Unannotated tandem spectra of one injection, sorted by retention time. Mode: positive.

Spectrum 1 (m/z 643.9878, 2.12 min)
strong (>30%): 145.101 177.075 223.927 384.120 425.254 449.916 477.151 602.008 640.997
medium (5-30%): 414.971 551.216 582.014 602.775 622.043

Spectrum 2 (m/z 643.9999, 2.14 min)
strong (>30%): 602.014 641.008
medium (5-30%): 187.060 276.275 298.712 307.021 329.160 337.105 347.684 502.814 548.447 553.377 582.027 642.000

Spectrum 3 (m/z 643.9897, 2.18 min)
strong (>30%): 203.863 214.995 271.007 331.951 393.896 398.967 400.735 469.968 482.687 563.784 583.068 597.740 602.020 619.958

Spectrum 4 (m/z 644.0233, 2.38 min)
strong (>30%): 602.023 640.999 641.496
medium (5-30%): 180.989 247.937 339.910 486.935 504.431 520.791 530.559 560.997 583.038 611.168 642.010

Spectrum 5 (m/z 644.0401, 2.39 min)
strong (>30%): 285.949 334.928 339.105 371.973 401.872 417.944 434.945 435.987 484.834 506.161 551.002 602.034 623.021 641.003

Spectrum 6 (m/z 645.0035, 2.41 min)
strong (>30%): 340.977 450.940 485.167 526.756 545.914 559.020 563.098 590.741 628.717 644.994
medium (5-30%): 252.932 418.795 433.979 642.284

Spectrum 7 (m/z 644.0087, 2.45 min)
strong (>30%): 644.006
medium (5-30%): 219.123 249.931 479.989 502.013 502.245 562.014 582.017 602.011 641.016
weak (<5%): 150.016 546.736 570.386 593.896

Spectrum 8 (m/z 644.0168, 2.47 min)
strong (>30%): 641.011 644.009
medium (5-30%): 246.919 319.193 357.225 403.011 440.855 494.992 521.993 540.003 577.067 584.848 602.020 641.502

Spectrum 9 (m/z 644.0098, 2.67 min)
strong (>30%): 644.006
medium (5-30%): 140.068 151.004 282.991 299.157 472.740 475.948 481.006 536.579 540.380 562.010 586.946 602.028 641.004

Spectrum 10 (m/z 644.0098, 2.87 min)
strong (>30%): 641.005 644.015
medium (5-30%): 229.921 443.830 481.990 505.458 530.466 534.781 542.102 567.041 602.023 617.094 619.982 641.508

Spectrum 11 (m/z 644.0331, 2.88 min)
strong (>30%): 151.063 245.928 291.063 300.087 321.205 322.865 340.929 345.142 371.961 375.931 476.986 577.083 641.002 641.492

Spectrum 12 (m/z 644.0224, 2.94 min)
strong (>30%): 644.015
medium (5-30%): 186.085 278.897 392.345 435.128 468.496 489.730 537.521 582.364 592.992 602.032 622.027 641.004 641.501

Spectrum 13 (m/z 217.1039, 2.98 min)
strong (>30%): 217.104
medium (5-30%): 146.101 151.934 171.031 189.963 200.854
weak (<5%): 125.057 128.948 135.046 173.047 192.025

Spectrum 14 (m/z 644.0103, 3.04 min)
strong (>30%): 644.009
medium (5-30%): 204.972 248.925 288.932 303.890 340.009 350.913 363.046 412.369 548.041 602.023 640.998 641.508 642.015

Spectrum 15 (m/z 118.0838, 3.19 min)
strong (>30%): 118.086
medium (5-30%): 117.066

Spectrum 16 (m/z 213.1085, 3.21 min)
strong (>30%): 213.108
medium (5-30%): 84.957 131.928 151.111 159.114 178.164 186.903 188.929 196.121

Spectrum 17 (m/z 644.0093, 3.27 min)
strong (>30%): 644.011
medium (5-30%): 289.994 332.942 378.752 386.998 446.144 455.999 510.998 518.006 550.542 578.963 621.998 640.997 641.352

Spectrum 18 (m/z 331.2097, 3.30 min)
strong (>30%): 331.207
medium (5-30%): 100.934 131.081 145.104 165.105 183.068 198.967 220.267 261.009 284.040 289.837 300.240 306.884 329.182

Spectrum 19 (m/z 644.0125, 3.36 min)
strong (>30%): 644.005
medium (5-30%): 136.931 161.092 212.972 394.872 464.961 477.002 515.056 541.995 567.939 568.581 586.718 639.990 641.004

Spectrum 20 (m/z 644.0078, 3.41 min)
strong (>30%): 644.008
medium (5-30%): 228.960 233.015 318.867 331.951 362.816 371.971 401.870 428.023 540.993 589.031 602.020 637.964 641.016

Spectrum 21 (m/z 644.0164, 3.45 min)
strong (>30%): 644.010
medium (5-30%): 229.911 268.987 313.231 356.085 392.891 447.900 522.848 546.425 551.037 577.040 602.020 602.048 641.001

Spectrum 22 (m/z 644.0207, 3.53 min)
strong (>30%): 265.157 310.981 342.899 348.911 372.976 422.764 476.987 485.197 551.727 564.177 581.274 602.051 641.015 641.494

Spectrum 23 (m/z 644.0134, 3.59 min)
strong (>30%): 644.011
medium (5-30%): 279.087 293.897 355.001 393.989 402.929 428.917 473.994 564.816 587.278 598.004 601.347 602.005 641.008

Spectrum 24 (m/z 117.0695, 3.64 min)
strong (>30%): 89.064 117.069

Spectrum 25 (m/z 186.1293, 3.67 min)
strong (>30%): 127.092 145.103 163.113
medium (5-30%): 76.031 118.060 132.957 143.964 143.993 149.134 162.096 163.938 178.996 181.124 186.129

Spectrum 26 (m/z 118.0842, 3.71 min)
strong (>30%): 118.084
medium (5-30%): 76.934
weak (<5%): 91.054

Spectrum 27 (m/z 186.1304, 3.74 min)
strong (>30%): 163.113
medium (5-30%): 75.025 79.023 85.044 89.042 115.064 127.090 143.964 145.103 161.977 163.003 165.183 181.125
weak (<5%): 147.098

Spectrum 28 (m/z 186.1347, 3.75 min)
strong (>30%): 145.103 163.113
medium (5-30%): 75.026 84.956 93.036 123.117 127.090 129.090 145.082 148.970 163.000 163.087 181.119 181.950

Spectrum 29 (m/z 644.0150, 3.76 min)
strong (>30%): 644.012
medium (5-30%): 123.111 128.983 324.986 510.122 516.751 520.060 538.939 541.188 558.915 579.012 579.955 622.030 641.499

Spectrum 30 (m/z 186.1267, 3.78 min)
strong (>30%): 145.102 163.111 186.129
medium (5-30%): 75.028 85.097 127.091 128.949 132.965 153.873 155.037 159.114 163.086 164.117 181.126

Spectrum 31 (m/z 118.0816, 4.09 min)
strong (>30%): 118.085
medium (5-30%): 111.887
weak (<5%): 115.054

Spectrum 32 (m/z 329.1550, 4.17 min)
strong (>30%): 329.158
medium (5-30%): 97.101 148.086 155.072 162.983 174.901 176.888 233.170 246.098 254.861 270.973 301.731 321.031 327.197

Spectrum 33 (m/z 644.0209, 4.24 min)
strong (>30%): 644.012
medium (5-30%): 131.070 200.894 255.131 302.975 337.210 382.935 436.461 460.986 512.985 543.157 603.022 624.022 641.003

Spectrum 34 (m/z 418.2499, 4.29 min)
strong (>30%): 124.117 177.162 237.049 257.040 283.263 339.848 357.270 369.808 371.238 372.219 372.961 380.239 397.371 407.948

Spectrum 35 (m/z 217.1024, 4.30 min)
strong (>30%): 217.103
medium (5-30%): 113.217

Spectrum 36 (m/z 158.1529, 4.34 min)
strong (>30%): 158.152
medium (5-30%): 74.931 102.091 116.978 131.088 146.084
weak (<5%): 126.934

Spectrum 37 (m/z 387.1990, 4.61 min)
strong (>30%): 387.196
medium (5-30%): 120.076 149.095 161.093 207.104 230.110 285.031 286.949 341.196 366.732 367.005 373.062 377.005
weak (<5%): 224.939

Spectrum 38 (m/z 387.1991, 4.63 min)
strong (>30%): 387.197
medium (5-30%): 134.959 136.851 205.191 233.226 243.078 255.067 261.098 284.149 329.838 341.191 346.982 353.034 385.286

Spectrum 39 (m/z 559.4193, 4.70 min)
strong (>30%): 117.086 117.102 233.176 243.087 291.218 307.273 323.004 325.091 354.947 493.815 520.868 541.395 542.402 559.421

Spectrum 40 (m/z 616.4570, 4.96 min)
strong (>30%): 117.090 227.923 243.937 245.930 246.923 247.933 267.942 269.930 274.928 311.952 455.991 475.996 477.985 540.006

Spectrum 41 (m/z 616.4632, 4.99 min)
strong (>30%): 117.090 229.922 265.945 269.936 287.943 289.937 331.951 351.959 393.967 413.963 475.980 540.008 558.013 616.468

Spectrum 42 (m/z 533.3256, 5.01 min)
strong (>30%): 533.329
medium (5-30%): 212.008 222.220 246.949 265.978 271.147 350.717 405.263 445.277 448.815 486.745 487.344 489.091 521.848

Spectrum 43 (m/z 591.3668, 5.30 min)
strong (>30%): 591.369
medium (5-30%): 156.993 346.840 348.985 365.242 371.158 379.193 440.435 539.005 545.356 550.047 560.020 560.495 589.004

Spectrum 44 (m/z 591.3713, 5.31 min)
strong (>30%): 591.372
medium (5-30%): 115.955 129.072 182.017 211.128 326.968 396.079 415.698 424.066 530.753 563.384 570.750 587.974
weak (<5%): 199.070

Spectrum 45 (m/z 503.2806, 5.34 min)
strong (>30%): 503.287
medium (5-30%): 146.062 167.082 191.079 232.855 376.663 405.028 454.725 457.288 458.277 471.032 478.962 480.048 499.790

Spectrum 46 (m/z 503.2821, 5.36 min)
strong (>30%): 503.282
medium (5-30%): 74.933 132.101 145.057 280.030 290.114 338.835 343.164 379.255 404.168 459.819 465.170 465.528 501.341

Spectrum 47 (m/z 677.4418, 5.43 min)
strong (>30%): 677.444
medium (5-30%): 130.110 175.132 184.976 231.159 233.174 243.076 293.101 348.747 365.161 371.097 393.054 408.836 471.931

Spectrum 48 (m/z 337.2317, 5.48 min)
strong (>30%): 335.161 337.233
medium (5-30%): 123.038 124.085 232.136 321.205 329.237 331.179 335.216

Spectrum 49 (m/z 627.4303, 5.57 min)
strong (>30%): 624.039
medium (5-30%): 144.954 214.919 225.933 245.172 281.100 291.949 413.977 462.018 540.013 542.008 622.032 623.025 625.039

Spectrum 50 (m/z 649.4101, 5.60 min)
strong (>30%): 649.413
medium (5-30%): 170.077 204.127 214.958 242.098 248.122 375.110 437.190 589.716 600.493 607.407 610.012 610.082 647.028

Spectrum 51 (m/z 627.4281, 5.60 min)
strong (>30%): 624.035
medium (5-30%): 87.041 117.087 186.959 247.927 250.904 291.225 317.025 331.946 395.966 478.012 542.010 625.020 625.249

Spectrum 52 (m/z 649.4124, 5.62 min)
strong (>30%): 649.411
medium (5-30%): 314.201 317.058 371.245 466.877 508.514 545.361 569.331 603.266 647.478
weak (<5%): 611.315

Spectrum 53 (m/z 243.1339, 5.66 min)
strong (>30%): 213.025

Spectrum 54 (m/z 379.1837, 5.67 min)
strong (>30%): 379.185
medium (5-30%): 145.121 214.863 227.198 229.926 261.131 261.177 265.015 289.081 295.975 317.818 339.175 377.249
weak (<5%): 217.078

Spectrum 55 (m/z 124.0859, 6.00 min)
strong (>30%): 124.085
medium (5-30%): 80.048 82.018 115.939
weak (<5%): 99.949

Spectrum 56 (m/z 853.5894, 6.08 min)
strong (>30%): 853.592
medium (5-30%): 219.137 371.770 536.331 849.627
weak (<5%): 144.076 164.019 223.105 278.179 597.998 774.055 788.959 811.998 838.141

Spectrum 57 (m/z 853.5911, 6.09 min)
strong (>30%): 853.593
medium (5-30%): 679.490 801.414 808.015
weak (<5%): 128.957 417.030 488.333 503.317 544.930 654.017 755.486 798.162 816.072 849.640

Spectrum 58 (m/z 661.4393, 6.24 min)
strong (>30%): 661.448
medium (5-30%): 200.860 227.202 228.203 242.249 265.272 290.922 350.178 520.512 522.539 523.529 618.129 619.392 658.507

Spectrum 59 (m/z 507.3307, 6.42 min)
strong (>30%): 97.065 135.116 142.027 215.186 231.865 281.135 367.001 369.328 369.369 381.214 449.034 481.979 504.386 505.272

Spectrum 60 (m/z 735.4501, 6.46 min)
strong (>30%): 735.451
medium (5-30%): 112.036 196.135 243.806 339.140 458.022 535.491 547.328 563.488 683.430 689.456 690.522 716.523 731.488

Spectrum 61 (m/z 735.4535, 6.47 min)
strong (>30%): 735.450
medium (5-30%): 136.930 247.096 495.296 554.558 599.507 634.216 648.400 663.897 689.440 690.463 731.503 732.493 732.888

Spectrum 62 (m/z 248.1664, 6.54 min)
strong (>30%): 124.086
medium (5-30%): 125.089 148.087 183.132
weak (<5%): 207.142

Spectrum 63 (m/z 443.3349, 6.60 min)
strong (>30%): 443.329
medium (5-30%): 107.080 142.963 177.153 205.193 255.199 304.079 315.186 353.286 360.066 397.344 441.293
weak (<5%): 217.910 383.283

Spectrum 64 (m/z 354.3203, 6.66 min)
strong (>30%): 113.099 313.294 314.297 331.304
medium (5-30%): 75.025 95.013 99.063 141.072 147.086 148.082 159.111 191.032 320.898 345.354

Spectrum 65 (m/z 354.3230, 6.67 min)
strong (>30%): 313.294 331.300
medium (5-30%): 75.024 97.101 99.063 117.068 124.088 161.098 177.168 295.278 323.196 325.857 332.308 349.316

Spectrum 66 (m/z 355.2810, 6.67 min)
strong (>30%): 355.278
medium (5-30%): 77.025 95.016 117.070 122.067 131.091 147.083 151.132 165.089 217.186 228.969 331.303 332.301 345.301

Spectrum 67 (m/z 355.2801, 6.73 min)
strong (>30%): 355.278
medium (5-30%): 89.040 101.042 138.905 145.098 159.115 167.123 245.864 255.865 264.994 295.286 313.289 331.302 334.305

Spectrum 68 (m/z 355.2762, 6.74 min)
strong (>30%): 331.299 355.280
medium (5-30%): 109.100 163.146 332.305
weak (<5%): 75.026 77.003 201.078 215.180 244.084 277.902 295.279 297.273 313.287

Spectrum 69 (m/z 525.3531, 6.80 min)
strong (>30%): 509.406 525.350
medium (5-30%): 133.085 142.023 145.117 177.105 222.145 327.197 341.186 351.053 354.200 396.823 469.001 522.424

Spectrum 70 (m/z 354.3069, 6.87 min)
strong (>30%): 313.293 331.301
medium (5-30%): 114.076 115.095 131.083 147.082 195.201 230.136 246.250 273.192 285.254 287.052 332.306 354.311

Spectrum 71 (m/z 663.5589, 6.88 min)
strong (>30%): 522.527 523.529
medium (5-30%): 121.098 193.011 198.119 235.112 284.169 503.492 504.532 505.525 620.514 622.030 661.448 661.536

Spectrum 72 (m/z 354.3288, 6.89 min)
strong (>30%): 131.090 161.094 313.292 331.299
medium (5-30%): 99.059 113.132 120.046 147.085 165.089 247.168 295.279 314.272 332.306 333.293

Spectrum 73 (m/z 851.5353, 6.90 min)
strong (>30%): 851.537
medium (5-30%): 218.024 427.259 507.190 552.542 649.919 675.961 805.523
weak (<5%): 87.042 185.892 551.977 791.086 804.942 844.810

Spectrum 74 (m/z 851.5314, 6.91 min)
strong (>30%): 851.532
medium (5-30%): 87.043 140.944 145.084 203.119 207.040 291.876 311.252 371.144 452.014 495.835 681.540 805.532 847.574

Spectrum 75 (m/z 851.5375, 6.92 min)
strong (>30%): 851.530
medium (5-30%): 131.081 181.113 185.024 203.125 427.261 515.302 568.700 739.145 805.526 806.535 847.558 847.599 848.610

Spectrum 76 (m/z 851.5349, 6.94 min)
strong (>30%): 851.536
medium (5-30%): 190.906 317.224 590.547 681.529 805.536 847.598 848.581
weak (<5%): 188.025 217.081 314.199 335.071 682.556 747.518

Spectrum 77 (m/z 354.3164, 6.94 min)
strong (>30%): 75.025 331.302 332.299
medium (5-30%): 98.100 147.121 149.082 179.878 230.134 242.108 253.282 255.034 294.265 352.395 354.316

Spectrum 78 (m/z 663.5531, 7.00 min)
strong (>30%): 522.528 523.527
medium (5-30%): 95.085 270.274 280.261 280.298 407.913 520.510 522.317 523.466 524.494 524.527 661.452 663.546

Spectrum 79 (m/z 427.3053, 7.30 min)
strong (>30%): 427.305
medium (5-30%): 133.068 133.100 151.110 163.149 167.044 193.146 199.109 231.272 295.280 363.817 384.733 386.154 409.191

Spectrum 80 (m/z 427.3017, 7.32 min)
strong (>30%): 427.303
medium (5-30%): 178.196
weak (<5%): 286.991 290.045 359.353 381.323 384.741 414.413

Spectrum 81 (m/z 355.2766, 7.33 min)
strong (>30%): 331.302 332.305
medium (5-30%): 75.027 77.006 99.059 101.043 111.059 145.093 171.119 183.117 295.284 313.288 353.276 355.278

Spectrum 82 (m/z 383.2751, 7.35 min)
strong (>30%): 383.275
medium (5-30%): 95.048 114.008 248.068
weak (<5%): 117.071 121.098 177.059 177.126 303.802 322.822 338.877

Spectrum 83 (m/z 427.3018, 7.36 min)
strong (>30%): 427.300
medium (5-30%): 204.088 243.058 284.816 368.131 386.342 401.840 425.258 425.291
weak (<5%): 201.166 281.334

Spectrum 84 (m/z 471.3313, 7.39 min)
strong (>30%): 471.331
medium (5-30%): 127.073 131.086 266.095 464.314 468.330 468.422 469.298 469.404
weak (<5%): 207.077 284.813 411.243

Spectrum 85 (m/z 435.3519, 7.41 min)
strong (>30%): 98.982
medium (5-30%): 81.071 98.960 116.993 197.004 267.169 393.182 433.061 435.357
weak (<5%): 172.995 194.992 239.142 262.154 413.205

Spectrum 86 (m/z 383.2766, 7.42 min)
strong (>30%): 383.273
medium (5-30%): 128.082 213.135 229.090 233.209 247.239 300.224 359.335 381.228 381.324
weak (<5%): 381.262

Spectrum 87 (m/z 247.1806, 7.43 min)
strong (>30%): 124.085
medium (5-30%): 125.088 189.110 203.147 213.145

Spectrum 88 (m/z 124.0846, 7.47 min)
strong (>30%): 124.085
medium (5-30%): 107.062
weak (<5%): 116.335

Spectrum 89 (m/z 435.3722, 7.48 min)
strong (>30%): 98.983
medium (5-30%): 135.115 157.001 179.002 193.029 198.989 208.063 213.160 231.093 267.172 270.229 400.191 416.221 433.216

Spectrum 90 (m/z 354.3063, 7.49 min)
strong (>30%): 331.300
medium (5-30%): 75.026 77.007 79.004 113.074 127.091 131.087 139.089 149.101 175.146 313.292 314.287 332.298 333.318

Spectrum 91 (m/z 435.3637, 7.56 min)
strong (>30%): 98.983
medium (5-30%): 116.995
weak (<5%): 113.129 140.984 174.057 240.172 245.148 265.274 267.176 279.077 282.208 309.245 350.283 433.208

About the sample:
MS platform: maXis
Study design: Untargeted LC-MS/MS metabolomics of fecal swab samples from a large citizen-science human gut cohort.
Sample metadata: run type: blank
Data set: AmericanGut3K dataset
